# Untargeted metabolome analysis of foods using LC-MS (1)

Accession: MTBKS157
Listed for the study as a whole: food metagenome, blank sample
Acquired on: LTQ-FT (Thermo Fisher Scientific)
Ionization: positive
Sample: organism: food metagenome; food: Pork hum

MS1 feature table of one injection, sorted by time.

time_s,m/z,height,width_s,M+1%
3231,929.990,6.9e4,15,-
3231,957.021,4.6e4,22,22
3231,872.704,1.8e4,15,-
3231,560.320,1.7e4,23,-
3231,872.454,1.6e4,15,-
3236,510.326,1.7e4,18,-
3239,929.509,7.4e4,26,-
3239,1307.630,4.4e4,13,88
3241,654.316,7.9e4,21,73
3241,964.822,2.7e4,30,-
3241,931.519,1.7e4,17,-
3244,645.313,5.5e4,18,62
3244,797.466,1.6e4,8,-
3247,1039.473,3.6e4,17,-
3249,911.446,6.4e4,15,106
3252,946.517,2.3e4,20,-
3252,560.314,1.3e4,19,-
3254,651.301,3.4e4,14,49
3254,1124.102,2.6e4,24,-
3256,957.507,9.9e4,18,47
3256,962.236,2.6e4,11,-
3256,698.315,1.7e4,17,-
3256,967.407,1.6e4,17,-
3256,525.374,1.3e4,92,-
3258,973.496,8.2e4,19,55
3258,1045.520,6.9e4,19,65
3258,937.849,3.0e4,14,-
3258,938.529,2.2e4,13,-
3258,421.134,2.0e4,26,-
3258,458.286,1.6e4,9,-
3258,766.917,1.5e4,10,-
3258,613.813,1.4e4,13,-
3258,941.513,1.3e4,9,-
3259,1037.453,2.5e4,17,-
3259,581.287,2.0e4,14,-
3261,1161.570,8.2e4,19,61
3261,1379.650,6.9e4,19,73
3261,783.452,5.6e4,19,46
3261,377.198,3.9e4,17,-
3261,395.210,2.4e4,14,-
3261,412.236,1.8e4,14,-
3263,915.496,6.6e4,17,48
3263,967.423,1.8e4,20,-
3266,840.440,4.9e4,14,59
3266,840.691,4.4e4,16,-
3266,1269.714,2.3e4,17,-
3271,779.853,1.8e4,21,-
3273,670.308,5.6e4,16,46
3273,755.864,5.0e4,21,103
3273,510.326,2.8e4,14,-
3275,379.123,4.8e4,20,-
3277,970.537,4.9e4,16,178
3277,1061.052,2.5e4,14,-
3279,1192.081,1.2e5,14,36
3279,929.513,6.8e4,18,64
3279,811.895,5.8e4,16,88
3279,971.549,5.5e4,14,-
3279,651.411,3.1e4,36,-
3279,797.469,2.5e4,16,-
3279,915.466,2.3e4,12,-
3279,420.148,2.0e4,10,-
3282,945.505,1.1e5,27,49
3282,1061.552,6.6e4,16,56
3282,1134.072,4.0e4,12,-
3282,947.528,2.0e4,27,-
3286,612.642,1.9e4,45,-
3287,1124.128,2.1e4,31,-
3287,1137.569,1.6e4,14,-
3287,765.360,1.5e4,26,-
3289,1293.609,7.5e4,12,136
3291,860.951,2.6e4,13,80
3291,562.070,2.5e4,82,-
3291,307.102,2.4e4,12,-
3291,677.018,2.1e4,31,-
3291,516.972,1.8e4,52,-
3294,1396.148,1.1e5,13,163
3294,706.837,1.0e5,17,79
3294,289.092,8.6e4,15,-
3294,1046.529,2.3e4,22,-
3297,843.092,2.9e4,20,-
3297,1186.596,2.3e4,23,-
3297,839.163,1.8e4,54,-
3297,1179.601,1.6e4,19,-
3301,1037.461,1.6e5,17,52
3301,1177.577,1.0e5,26,104
3301,817.436,5.9e4,25,69
3302,633.399,3.6e4,45,43
3302,324.207,2.9e4,796,-
3302,1120.615,2.7e4,15,-
3302,960.025,2.2e4,10,-
3302,593.151,1.4e4,22,-
3304,625.298,4.1e4,13,50
3304,519.751,2.2e4,13,-
3304,420.295,1.3e4,24,-
3306,480.766,1.8e5,11,29
3306,941.509,1.3e5,16,46
3306,471.259,8.1e4,16,64
3306,817.937,5.8e4,25,70
3306,959.293,2.4e4,11,-
3306,491.773,1.9e4,15,-
3306,560.319,1.7e4,75,-
3306,1125.826,1.5e4,12,-
3308,1091.564,5.9e4,20,-
3308,500.777,4.3e4,16,58
3308,981.506,3.4e4,16,-
3308,615.389,1.4e4,15,-
3308,462.254,1.4e4,10,-
3310,1012.529,2.1e4,10,-
3310,1124.104,1.8e4,26,-
3312,644.304,4.8e4,14,60
3314,391.284,2.8e4,786,-
3314,944.515,1.3e4,14,-
3316,991.510,4.2e4,22,-
3316,717.302,2.5e4,18,66
3316,750.201,2.4e4,14,-
3316,967.411,2.3e4,53,-
3317,748.638,1.9e4,65,-
3317,673.214,1.5e4,39,-
3320,929.511,1.7e5,18,51
3320,1396.146,1.2e5,11,50
3320,289.092,1.1e5,18,15
3320,978.516,3.1e4,20,-
3320,725.285,3.0e4,13,71
3320,707.842,2.4e4,13,-
3322,563.832,1.6e4,16,-
3322,462.161,1.3e4,20,-
3325,247.154,1.4e4,10,-
3325,709.817,1.3e4,17,-
3326,783.451,2.3e5,17,48
3326,581.288,1.5e5,17,63
3326,1278.605,5.1e4,15,131
3326,1337.638,3.8e4,14,-
3326,379.124,2.0e4,12,-
3326,552.331,1.4e4,14,-
3328,1161.570,1.8e5,17,65
3328,915.497,3.6e4,22,51
3328,1071.537,2.0e4,10,-
3328,677.017,1.8e4,40,-
3330,415.123,2.7e4,22,-
3330,1029.526,2.2e4,19,-
3332,528.183,3.0e4,19,-
3332,989.490,2.6e4,20,-
3337,1119.560,4.1e4,18,144
3339,747.091,1.8e4,39,-
3341,690.326,7.5e4,20,59
3341,847.062,1.4e4,17,-
3344,1091.563,2.2e5,21,59
3344,973.498,5.5e4,17,59
3344,1077.554,4.5e4,20,-
3344,1381.651,2.7e4,11,-
3344,596.294,2.1e4,11,-
3346,1233.591,1.2e5,17,69
3346,1075.571,6.0e4,19,-
3346,666.318,3.0e4,11,62
3346,625.809,1.9e4,17,-
3346,563.830,1.6e4,13,-
3346,421.133,1.3e4,24,-
3348,832.440,6.9e4,14,125
3350,1045.553,9.0e4,25,53
3350,1089.581,6.1e4,20,68
3350,891.398,1.3e4,15,-
3352,645.311,1.8e4,13,-
3352,1071.547,1.7e4,14,-
3352,1061.535,1.3e4,15,-
3354,957.506,7.5e4,36,49
3354,1029.155,2.3e4,8,194
3356,1123.554,6.8e4,16,-
3356,562.071,2.0e4,32,-
3356,331.102,1.5e4,14,-
3359,991.512,1.7e5,16,51
3359,1453.644,3.9e4,13,-
3359,735.841,2.3e4,12,83
3359,736.852,1.3e4,12,-
3366,1379.648,1.2e5,17,75
3366,843.087,2.3e4,23,-
3366,962.528,2.0e4,15,-
3366,691.332,1.9e4,19,-
3369,368.124,1.1e5,23,-
3369,509.123,3.1e4,14,-
3373,616.308,3.5e4,17,-
3373,1077.545,3.4e4,21,60
3375,1077.558,2.6e4,26,80
3375,1388.159,2.3e4,9,-
3375,1231.616,1.9e4,11,-
3377,1321.643,3.9e4,21,-
3377,644.302,1.6e4,11,-
3379,633.400,7.4e4,22,31
3379,651.410,6.1e4,20,32
3379,517.717,2.5e4,20,-
3379,1015.513,2.3e4,12,-
3379,560.320,1.8e4,180,-
3379,633.291,1.7e4,14,-
3382,1233.591,1.4e5,24,74
3382,813.463,1.3e5,26,43
3382,1162.580,1.1e5,15,130
3382,783.452,8.9e4,23,50
3382,911.501,8.2e4,19,50
3382,725.284,5.2e4,16,67
3382,1314.610,4.4e4,22,170
3382,843.093,3.9e4,35,-
